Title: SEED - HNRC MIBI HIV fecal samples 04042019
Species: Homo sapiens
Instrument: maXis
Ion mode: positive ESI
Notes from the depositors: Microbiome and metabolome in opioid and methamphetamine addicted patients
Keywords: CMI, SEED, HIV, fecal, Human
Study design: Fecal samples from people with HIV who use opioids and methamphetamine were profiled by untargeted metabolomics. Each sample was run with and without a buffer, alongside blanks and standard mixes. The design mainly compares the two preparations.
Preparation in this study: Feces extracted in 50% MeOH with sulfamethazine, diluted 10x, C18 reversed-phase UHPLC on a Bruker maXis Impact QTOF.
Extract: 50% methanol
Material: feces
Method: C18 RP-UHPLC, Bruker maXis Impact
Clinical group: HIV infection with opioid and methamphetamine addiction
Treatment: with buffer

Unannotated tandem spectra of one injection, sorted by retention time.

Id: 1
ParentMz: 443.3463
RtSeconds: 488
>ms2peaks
443.3465 (100),
442.4151 (2)

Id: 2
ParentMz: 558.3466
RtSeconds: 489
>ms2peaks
558.3444 (100),
185.9902 (13),
556.3516 (9),
521.4306 (6),
233.1918 (5),
124.9377 (5),
119.0852 (4),
387.3230 (3)

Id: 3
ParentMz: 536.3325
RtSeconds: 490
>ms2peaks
536.3312 (100),
164.0089 (35),
120.9672 (22),
155.0718 (10)

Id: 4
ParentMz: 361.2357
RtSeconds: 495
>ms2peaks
361.2346 (100),
249.1120 (3)

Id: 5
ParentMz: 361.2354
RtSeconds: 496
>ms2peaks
361.2356 (100),
359.2239 (4)

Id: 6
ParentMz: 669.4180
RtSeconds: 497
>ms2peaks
669.4175 (100),
635.4448 (4)

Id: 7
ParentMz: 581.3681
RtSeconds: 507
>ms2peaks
581.3677 (100),
397.3658 (14),
165.1295 (4),
155.0712 (4),
409.2972 (4)

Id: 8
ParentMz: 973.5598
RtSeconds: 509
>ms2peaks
973.5575 (100),
861.5109 (2),
862.5063 (1),
817.5200 (1),
863.5098 (1)

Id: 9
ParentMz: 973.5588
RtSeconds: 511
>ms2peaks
973.5591 (100),
861.5081 (2),
817.5164 (2),
971.5444 (1),
113.0609 (1)

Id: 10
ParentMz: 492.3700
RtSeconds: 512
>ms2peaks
492.3668 (100),
292.1879 (63),
293.1966 (11),
421.3310 (10)

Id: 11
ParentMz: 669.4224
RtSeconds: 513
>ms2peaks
669.4209 (100),
494.5024 (10),
667.4123 (5),
637.4481 (5),
667.9152 (4),
495.4921 (3),
667.5833 (3)

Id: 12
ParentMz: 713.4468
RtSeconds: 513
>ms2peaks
713.4478 (100),
711.5202 (51),
694.5863 (25),
337.2385 (11),
695.5901 (10),
711.9320 (10),
711.4359 (7),
338.2439 (6),
597.4160 (5),
710.1516 (5),
414.3037 (4),
177.1109 (4),
710.4715 (4)

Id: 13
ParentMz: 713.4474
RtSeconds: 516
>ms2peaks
713.4485 (100),
711.5204 (76),
337.2378 (30),
694.5793 (28),
695.5819 (15),
339.2488 (10),
692.5599 (8),
338.2332 (6),
414.3027 (6)

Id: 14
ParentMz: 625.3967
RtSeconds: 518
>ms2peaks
622.0330 (100),
623.0364 (26),
540.0109 (11),
625.3978 (6),
477.9936 (5),
558.0212 (3),
475.9986 (3)

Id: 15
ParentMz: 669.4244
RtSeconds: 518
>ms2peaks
669.4238 (100),
494.4992 (8),
667.9081 (7),
667.4235 (4),
128.9567 (4),
87.0465 (3),
311.2968 (3),
80.9514 (3),
645.3711 (3)

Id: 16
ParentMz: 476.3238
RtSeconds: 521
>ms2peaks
458.3132 (100),
459.3172 (25),
460.3118 (16),
307.1127 (13),
363.1750 (12),
194.0294 (11),
458.2649 (7),
476.3242 (6),
184.8948 (6),
251.0545 (6),
474.3412 (6),
473.3856 (5)

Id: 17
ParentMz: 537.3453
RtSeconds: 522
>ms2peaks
537.3454 (100),
142.0300 (16),
161.1348 (8),
282.2834 (5),
397.3883 (5),
149.1380 (4),
398.3882 (4),
135.1174 (4),
355.0735 (3),
203.1790 (3),
281.2993 (3),
121.1031 (2)

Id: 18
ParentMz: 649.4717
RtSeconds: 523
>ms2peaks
649.4705 (100),
646.4044 (29),
646.9030 (14),
647.4091 (12),
268.2771 (8),
264.2741 (5),
226.2518 (5),
647.4562 (4),
617.4156 (4),
95.0879 (4)

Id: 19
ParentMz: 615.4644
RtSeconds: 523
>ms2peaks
615.4641 (100),
613.4483 (10),
337.2405 (9),
540.0128 (4),
582.3800 (4)

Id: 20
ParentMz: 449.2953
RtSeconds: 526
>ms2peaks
449.2909 (100),
447.2944 (14),
165.0957 (6),
188.0425 (3)

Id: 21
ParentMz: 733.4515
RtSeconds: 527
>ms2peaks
733.4528 (100),
414.3017 (43),
415.3073 (10),
133.0877 (10),
339.2701 (10),
309.2643 (9),
357.2798 (8),
337.2603 (7),
321.2641 (7),
184.0784 (7),
430.2988 (6),
340.2813 (5),
462.2785 (4),
730.4846 (4),
149.1320 (4),
480.2863 (4),
102.0710 (4),
355.2180 (4),
355.2735 (4),
302.1367 (4),
338.2583 (3)

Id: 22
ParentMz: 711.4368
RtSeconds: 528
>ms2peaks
711.4378 (100),
233.1926 (5),
277.2216 (4),
311.1882 (3),
165.0952 (3),
708.4745 (3),
567.5594 (3),
709.4991 (3),
355.2139 (3),
694.5798 (2),
414.3103 (2),
536.5499 (2),
279.2394 (2),
708.9617 (2),
597.4312 (2),
451.2336 (1)

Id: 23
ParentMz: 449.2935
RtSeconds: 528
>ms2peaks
449.2923 (100),
165.0929 (24),
447.2873 (21),
187.0362 (13),
166.0988 (5),
127.0395 (5),
140.0188 (4)

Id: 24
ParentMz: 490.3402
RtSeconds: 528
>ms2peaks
472.3304 (100),
473.3342 (39),
208.0461 (14),
474.3325 (10)

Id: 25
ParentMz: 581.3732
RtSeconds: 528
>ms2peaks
581.3732 (100),
579.4039 (4),
480.8047 (3),
481.3031 (2)

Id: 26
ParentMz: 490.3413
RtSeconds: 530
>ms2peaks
472.3302 (100),
473.3322 (36),
208.0453 (12),
474.3321 (6),
209.0562 (4)

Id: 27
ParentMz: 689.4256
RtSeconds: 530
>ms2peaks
689.4230 (100),
357.2792 (7),
233.1926 (4),
281.2523 (3),
277.2191 (3),
355.2184 (3),
668.5660 (3),
687.4976 (3),
147.0830 (2),
407.2134 (2),
669.5746 (2),
633.1527 (2),
546.4824 (2),
121.0669 (2),
637.3826 (2),
451.2410 (2),
311.1867 (2),
333.2047 (2),
203.1180 (1),
355.2632 (1),
686.4615 (1),
201.1666 (1)

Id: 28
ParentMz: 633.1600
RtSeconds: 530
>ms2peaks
633.1572 (100),
357.0740 (20),
355.0740 (12),
356.0753 (12),
225.0624 (7),
223.0652 (7),
358.0738 (6),
301.0638 (6),
224.0680 (5),
373.0975 (4),
285.0141 (4),
267.0048 (4),
286.0153 (4),
300.0661 (4),
361.0283 (4),
149.0478 (4),
359.0305 (4),
630.8732 (3),
269.0037 (3),
372.1068 (3),
329.2492 (3),
281.0576 (3)

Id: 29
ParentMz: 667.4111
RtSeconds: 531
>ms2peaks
667.4117 (100),
524.5096 (13),
525.5140 (5),
523.5384 (4),
233.1911 (4),
665.4384 (3),
277.2188 (3),
333.1991 (2),
326.3083 (2),
522.4903 (2),
523.4922 (2),
294.2075 (1),
121.0664 (1),
355.2192 (1),
278.2249 (1),
665.5633 (1),
494.4952 (1),
165.0911 (1),
664.4724 (1),
377.2271 (1),
631.3690 (1),
407.2104 (1)

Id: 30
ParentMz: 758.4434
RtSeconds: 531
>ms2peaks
758.4440 (100),
233.1922 (8),
277.2197 (5),
755.9718 (3),
756.4691 (3),
502.2727 (3),
713.4603 (3),
669.4293 (3),
121.0680 (3),
755.5573 (2),
714.4625 (2),
726.4506 (2),
726.9411 (2),
625.3964 (2),
234.2015 (2),
451.2360 (2),
309.2594 (2),
355.2725 (2),
756.5880 (2),
480.2896 (1),
503.2663 (1),
637.3741 (1)

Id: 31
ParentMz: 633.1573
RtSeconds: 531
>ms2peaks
633.1595 (100),
357.0734 (16),
630.3737 (14),
355.0744 (14),
630.8774 (13),
631.3780 (11),
356.0740 (9),
225.0580 (9),
223.0662 (9),
301.0622 (9),
277.2220 (9),
299.0646 (8),
373.1082 (8),
121.0671 (7),
361.0364 (6),
358.0724 (6),
224.0661 (5),
360.0305 (5),
631.4596 (5),
286.0156 (5),
233.1947 (5),
81.0748 (4)

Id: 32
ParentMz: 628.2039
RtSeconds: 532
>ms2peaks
625.4022 (100),
355.0753 (42),
626.4017 (42),
223.0674 (28),
356.0743 (21),
285.0137 (21),
299.0670 (20),
371.1082 (18),
359.0322 (16),
341.0233 (14),
357.0708 (14),
281.0555 (11),
429.0970 (9),
267.0020 (8),
286.0168 (7),
225.0447 (6),
73.0491 (6),
300.0696 (6),
224.0669 (5),
282.0545 (5),
269.9959 (4),
342.0240 (4)

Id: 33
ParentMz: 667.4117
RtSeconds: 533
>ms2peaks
524.5117 (100),
667.4120 (87),
525.5153 (41),
523.4997 (18),
277.2189 (12),
312.2906 (10),
526.5234 (9),
523.5367 (8),
494.5069 (7),
133.0903 (6),
664.5585 (5),
506.5051 (5),
270.2817 (5),
177.1143 (5),
233.1950 (5),
289.1720 (4),
326.3087 (4),
147.0818 (4),
333.7067 (4),
665.4839 (4),
365.3256 (3),
664.4705 (3)

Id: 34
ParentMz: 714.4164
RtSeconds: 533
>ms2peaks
714.4174 (100),
414.3047 (9),
415.3102 (4),
233.1931 (3),
339.2737 (3),
669.4347 (3),
277.2206 (2),
682.4307 (2),
712.4434 (2),
694.5875 (2),
121.0669 (2),
625.4048 (2),
711.9358 (2),
451.2350 (2),
581.3796 (2),
682.9224 (2),
340.2754 (1),
407.2162 (1),
308.2946 (1),
670.4380 (1),
711.4475 (1),
147.0853 (1)

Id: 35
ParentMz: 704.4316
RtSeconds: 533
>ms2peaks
704.4309 (100),
233.1915 (8),
451.2471 (5),
184.0774 (5),
277.2227 (4),
566.5500 (4),
495.2690 (4),
623.3821 (4),
133.0893 (4),
165.0951 (3),
321.1506 (3),
121.0675 (3),
702.4515 (3)

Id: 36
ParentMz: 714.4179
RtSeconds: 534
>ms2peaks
714.4182 (100),
414.3059 (6),
233.1937 (6),
669.4302 (4),
277.2199 (3),
339.2751 (3),
415.3102 (3),
694.5822 (3),
121.0666 (2),
682.9348 (2),
695.5842 (2),
682.4326 (2),
712.4351 (2),
625.4034 (2),
407.2126 (2),
711.9402 (2),
581.3798 (1),
695.4548 (1),
683.4242 (1),
711.5391 (1),
321.2625 (1),
563.3591 (1)

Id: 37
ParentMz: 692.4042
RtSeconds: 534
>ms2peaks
692.4037 (100),
233.1934 (5),
669.4343 (4),
277.2196 (3),
121.0685 (2),
625.3967 (2),
355.2682 (2),
690.4274 (2),
147.0828 (2),
451.2386 (2),
407.2132 (1),
537.3515 (1),
660.4228 (1),
689.9224 (1),
493.3181 (1),
660.9114 (1),
209.1206 (1),
165.0946 (1),
581.3814 (1),
133.0921 (1),
689.4845 (1),
670.4242 (1)

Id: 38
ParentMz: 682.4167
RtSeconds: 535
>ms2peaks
682.4163 (100),
277.2203 (5),
407.2145 (5),
680.4353 (3),
495.2688 (3),
233.1925 (3),
451.2299 (3),
625.3897 (3),
679.9468 (3),
121.0647 (3),
668.5636 (2),
645.3947 (2),
651.4286 (2),
175.0327 (2)

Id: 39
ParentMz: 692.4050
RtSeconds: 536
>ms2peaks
692.4045 (100),
233.1934 (4),
355.2668 (4),
669.4302 (4),
277.2190 (3),
625.4032 (3),
660.4168 (3),
234.1961 (2),
147.0839 (2),
165.0927 (2),
660.9184 (2),
581.3762 (2),
670.4292 (2),
607.3877 (1),
626.4021 (1),
451.2414 (1),
121.0672 (1),
177.1161 (1),
356.2707 (1),
493.3203 (1),
582.3746 (1),
690.3980 (1)

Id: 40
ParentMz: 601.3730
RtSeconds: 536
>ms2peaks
601.3724 (100),
598.4583 (2),
233.1930 (2),
89.0629 (1),
277.2178 (1),
465.2148 (1),
599.4750 (1),
121.0655 (1),
451.2384 (1),
407.2089 (1),
319.2238 (1),
598.5793 (1),
311.1997 (1),
545.3072 (1),
463.2827 (1),
598.4073 (1),
133.0871 (1),
579.3625 (1),
318.2207 (1),
266.2855 (1),
184.8911 (1),
278.2225 (1)

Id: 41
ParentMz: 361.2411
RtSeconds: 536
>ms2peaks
361.2401 (100),
95.0862 (5),
81.0721 (4),
184.8916 (4),
249.1091 (3)

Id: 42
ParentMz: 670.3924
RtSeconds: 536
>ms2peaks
670.3912 (100),
233.1935 (5),
625.4012 (4),
638.4041 (2),
277.2223 (2),
121.0674 (2),
626.3964 (2),
355.2668 (1),
537.3558 (1),
581.3810 (1),
667.9122 (1),
234.1972 (1),
667.4200 (1),
638.9014 (1),
451.2396 (1),
449.2986 (1),
147.0854 (1),
668.4112 (1),
165.0932 (1),
651.4157 (1),
526.5131 (1),
582.3774 (1)

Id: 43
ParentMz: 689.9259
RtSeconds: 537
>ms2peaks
233.1937 (100),
355.2695 (65),
669.4248 (52),
277.2226 (45),
625.3913 (42),
121.0639 (36),
644.4719 (27),
668.5757 (25),
547.4948 (25),
660.9263 (23),
356.2726 (22),
687.5036 (22),
669.5701 (21),
660.4246 (21),
670.4285 (21),
147.0830 (19),
133.0837 (18),
651.4202 (18),
234.1994 (15),
321.2401 (15),
255.2155 (15),
397.2810 (14)

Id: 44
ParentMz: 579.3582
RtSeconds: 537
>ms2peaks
579.3586 (100),
233.1941 (2),
121.0675 (2),
277.2209 (2),
576.5900 (1),
577.5833 (1),
558.4673 (1),
451.2285 (1),
119.0883 (1),
463.2675 (1),
97.1039 (1),
199.0955 (1),
80.9511 (1),
576.8902 (1),
189.1673 (1),
184.8915 (1),
193.1263 (1),
248.1075 (1),
465.2324 (1),
280.2347 (1),
149.1001 (1),
391.3575 (1)

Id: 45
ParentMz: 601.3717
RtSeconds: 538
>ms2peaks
601.3698 (100),
599.4377 (11),
598.4666 (10),
277.2184 (4),
147.0849 (3),
164.0119 (3),
363.1826 (3),
266.2913 (2),
233.1889 (2)

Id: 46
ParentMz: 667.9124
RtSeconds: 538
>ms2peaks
524.5095 (100),
525.5159 (29),
233.1934 (24),
277.2198 (20),
240.2734 (16),
625.4047 (16),
523.4986 (15),
581.3749 (15),
599.4375 (14),
282.2918 (14),
537.3447 (11),
493.3201 (10),
149.0988 (10),
259.2090 (10),
638.4091 (9),
626.4155 (9),
147.0834 (8),
312.2949 (8),
241.2814 (7),
506.5009 (7),
600.4426 (7),
371.2666 (7)

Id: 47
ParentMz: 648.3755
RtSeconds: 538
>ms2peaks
648.3762 (100),
625.3989 (5),
233.1919 (4),
277.2210 (3),
121.0674 (2),
165.0943 (2),
581.3727 (2),
626.4016 (2),
616.8934 (2),
537.3503 (1),
147.0812 (1),
407.2128 (1),
449.2971 (1),
582.3824 (1),
493.3254 (1),
234.1969 (1),
121.1032 (1),
645.8946 (1),
363.1785 (1),
607.3977 (1),
616.3913 (1),
308.3121 (1)

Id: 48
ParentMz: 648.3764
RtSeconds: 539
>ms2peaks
648.3762 (100),
233.1925 (6),
625.4020 (4),
581.3785 (3),
537.3466 (3),
277.2206 (2),
616.8915 (2),
266.2873 (2),
89.0617 (2),
121.0679 (2),
493.3172 (2),
616.3810 (2),
133.0885 (1),
626.4124 (1),
165.0927 (1),
407.2119 (1),
451.2331 (1),
147.0816 (1),
357.2852 (1),
519.3466 (1),
582.3821 (1),
264.2750 (1)

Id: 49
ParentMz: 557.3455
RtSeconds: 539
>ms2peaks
557.3443 (100),
233.1930 (2),
277.2220 (1),
463.2726 (1),
501.7774 (1),
355.0761 (1),
133.1006 (1),
165.0935 (1),
225.0496 (1),
147.0840 (1),
121.0669 (1),
299.0597 (1),
421.1845 (1),
501.2852 (1)

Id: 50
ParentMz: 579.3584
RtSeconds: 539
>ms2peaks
579.3584 (100),
576.5762 (8),
558.4727 (5),
135.0843 (3),
266.2867 (3),
89.0668 (2),
137.1045 (2),
123.1165 (2),
577.4941 (2)

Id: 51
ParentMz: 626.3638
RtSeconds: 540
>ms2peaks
626.3638 (100),
623.0397 (41),
624.0444 (11),
541.0190 (3),
233.1954 (3),
355.0768 (3),
277.2197 (2),
581.3768 (2),
540.0154 (2),
537.3492 (2),
121.0675 (2),
542.0146 (2),
622.0373 (2),
478.9961 (2),
559.0209 (2),
623.3880 (1),
493.3201 (1)

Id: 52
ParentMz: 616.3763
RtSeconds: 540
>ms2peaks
616.3777 (100),
540.0153 (38),
393.9739 (12),
558.0235 (11),
477.9926 (9),
476.0026 (9),
613.4472 (6),
337.2448 (6),
455.9959 (5),
415.9747 (5),
351.9667 (5),
233.1943 (4),
277.2222 (4),
331.9602 (4),
557.9661 (3),
614.4434 (3),
267.9439 (3),
350.9550 (3),
349.9670 (3),
245.9425 (2),
457.9892 (2),
290.9358 (2)

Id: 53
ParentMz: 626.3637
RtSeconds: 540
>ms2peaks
626.3638 (100),
623.0413 (48),
624.0428 (14),
541.0170 (6),
581.3713 (4),
233.1922 (3),
493.3215 (3),
277.2228 (2),
449.2949 (2),
622.0391 (2),
537.3448 (2),
479.0035 (2),
478.0017 (2),
559.0257 (2),
407.2083 (2)

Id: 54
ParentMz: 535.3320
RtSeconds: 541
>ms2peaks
535.3309 (100),
282.2867 (9),
495.3060 (7),
496.3031 (4),
161.1356 (3),
397.3845 (2),
533.3901 (2),
233.1929 (2),
507.3101 (2),
299.3099 (2)

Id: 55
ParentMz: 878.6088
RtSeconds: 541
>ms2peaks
878.6088 (100),
536.5068 (2),
254.2147 (2),
554.5157 (2),
255.2200 (1),
298.2465 (1),
272.2648 (1),
874.5925 (1),
537.5087 (1),
675.4670 (1),
876.7120 (1),
875.5903 (1),
282.2852 (1),
874.6777 (1),
599.4384 (1),
555.5151 (1),
858.6383 (1),
556.5381 (1)

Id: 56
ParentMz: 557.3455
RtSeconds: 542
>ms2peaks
557.3446 (100),
236.2442 (15),
147.1211 (7),
264.2741 (7),
540.4673 (6),
277.2212 (5),
265.2727 (5)

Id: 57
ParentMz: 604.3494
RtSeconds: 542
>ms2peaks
604.3501 (100),
537.3455 (4),
581.3756 (4),
493.3231 (4),
233.1950 (3),
449.2923 (2),
121.0663 (2),
538.3502 (1),
277.2177 (1),
563.3758 (1),
572.3613 (1),
147.0819 (1),
234.1965 (1),
583.3904 (1),
407.2088 (1),
164.0087 (1),
582.3879 (1),
135.0844 (1),
165.0965 (1),
159.1186 (1),
601.8746 (1),
363.1884 (1)

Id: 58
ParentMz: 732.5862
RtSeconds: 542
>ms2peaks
414.3060 (100),
415.3091 (34),
339.2753 (22),
321.2624 (7),
340.2778 (6),
215.1825 (5),
416.3112 (5),
158.0833 (5),
201.1677 (5),
304.1959 (4),
278.1781 (3),
211.1519 (3),
229.1600 (3)

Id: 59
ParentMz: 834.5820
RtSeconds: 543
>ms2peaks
834.5822 (100),
254.2166 (2),
776.5496 (1),
255.2185 (1),
361.2384 (1),
277.2260 (1),
832.5781 (1)

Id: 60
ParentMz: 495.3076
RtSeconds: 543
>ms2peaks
495.3058 (100),
493.3197 (83),
492.3692 (5),
184.8939 (3)
